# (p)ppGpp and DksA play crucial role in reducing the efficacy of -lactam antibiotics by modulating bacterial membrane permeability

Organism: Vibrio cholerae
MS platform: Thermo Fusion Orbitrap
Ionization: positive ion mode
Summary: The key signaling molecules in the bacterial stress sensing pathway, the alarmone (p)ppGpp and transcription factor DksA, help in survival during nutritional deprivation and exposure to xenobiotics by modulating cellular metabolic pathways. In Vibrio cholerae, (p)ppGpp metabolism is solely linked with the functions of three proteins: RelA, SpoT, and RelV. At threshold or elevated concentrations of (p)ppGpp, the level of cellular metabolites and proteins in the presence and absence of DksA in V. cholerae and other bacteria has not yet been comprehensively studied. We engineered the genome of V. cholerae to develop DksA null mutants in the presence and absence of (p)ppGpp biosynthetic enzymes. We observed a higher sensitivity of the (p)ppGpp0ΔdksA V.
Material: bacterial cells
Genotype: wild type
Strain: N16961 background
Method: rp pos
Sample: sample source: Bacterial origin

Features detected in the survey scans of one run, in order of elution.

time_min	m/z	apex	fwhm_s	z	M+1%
7.43	151.9746	1.1e4	419	-	-
7.43	161.0961	8.0e3	37	-	-
7.46	468.1019	1.0e4	18	-	-
7.49	182.0812	3.0e4	9	-	-
7.49	195.0650	2.4e4	7	-	-
7.49	265.1045	1.2e4	12	-	-
7.49	279.1203	9.6e3	18	-	-
7.52	217.0471	2.9e4	11	-	-
7.52	484.3130	2.2e4	7	-	-
7.52	208.1180	1.0e4	12	-	-
7.52	95.0605	6.7e3	14	-	-
7.55	264.0609	2.1e4	7	-	-
7.55	191.0679	1.8e4	14	-	-
7.55	279.1704	1.3e4	7	-	-
7.55	159.9822	9.6e3	67	-	-
7.55	129.0659	7.8e3	37	-	-
7.58	169.0859	2.6e4	67	-	-
7.58	572.3291	2.1e4	7	-	-
7.58	550.3220	1.3e4	7	-	-
7.58	129.0545	1.0e4	19	-	-
7.58	392.2878	8.7e3	106	-	-
7.58	163.1481	6.6e3	14	-	-
7.61	257.1374	1.1e4	21	-	-
7.61	198.0373	7.9e3	37	-	-
7.61	237.1849	7.7e3	46	-	-
7.61	126.0995	6.5e3	14	-	-
7.61	359.2108	6.3e3	14	-	-
7.64	153.0911	4.7e4	64	-	-
7.64	342.2389	3.2e4	9	-	-
7.64	171.1015	1.8e4	18	-	-
7.64	188.1281	1.5e4	9	-	-
7.64	171.0636	1.0e4	129	-	-
7.64	163.9876	6.5e3	14	-	-
7.64	267.2319	6.0e3	7	-	-
7.67	181.0859	8.6e3	32	-	-
7.70	306.2428	9.7e3	16	-	-
7.70	479.1433	9.2e3	57	-	-
7.70	115.0391	7.4e3	19	-	-
7.73	360.2130	3.8e4	9	-	-
7.73	175.0965	1.8e4	28	-	-
